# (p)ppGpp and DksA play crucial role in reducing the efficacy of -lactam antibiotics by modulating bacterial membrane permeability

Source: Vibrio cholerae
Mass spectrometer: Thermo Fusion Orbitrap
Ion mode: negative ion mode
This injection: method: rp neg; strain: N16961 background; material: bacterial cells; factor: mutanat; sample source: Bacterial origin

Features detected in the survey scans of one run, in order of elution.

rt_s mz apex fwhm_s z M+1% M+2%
538 433.012 3.8e4 46 - - -
540 391.001 1.7e5 41 1 9 -
540 316.948 1.3e5 135 - - -
540 405.017 1.0e5 43 1 11 -
540 253.108 6.7e4 7 - - -
540 306.998 6.5e4 36 - - -
540 166.051 4.4e4 7 - - -
540 104.954 3.8e4 263 - - -
542 129.976 2.6e5 321 - - -
542 102.957 1.0e5 195 - - -
542 344.979 9.1e4 12 - - -
542 361.010 5.1e4 36 - - -
542 419.032 3.7e4 43 - - -
542 446.906 3.4e4 131 - - -
544 251.093 2.0e5 7 - - -
544 256.986 1.5e5 9 - - -
544 259.001 1.0e5 11 - - -
544 280.983 6.1e4 11 - - -
544 320.998 5.6e4 52 - - -
544 353.004 5.0e4 64 - - -
544 226.966 4.9e4 185 - - -
544 278.987 4.5e4 20 - - -
544 343.004 4.4e4 12 - - -
544 356.999 4.2e4 37 - - -
544 332.998 4.1e4 62 - - -
545 423.007 1.2e5 41 - - -
545 384.936 7.8e4 128 - - -
545 437.023 6.1e4 50 - - -
545 403.001 4.7e4 55 - - -
545 300.992 4.4e4 46 - - -
545 284.997 3.6e4 59 - - -
545 362.941 3.5e4 110 - - -
545 389.006 3.5e4 53 - - -
547 376.985 9.9e4 30 - - -
547 374.990 4.2e4 32 - - -
547 451.002 4.0e4 59 - - -
547 465.018 3.6e4 53 - - -
549 248.961 1.9e5 179 - - -
549 282.982 1.2e5 11 - - -
549 328.988 6.0e4 11 - - -
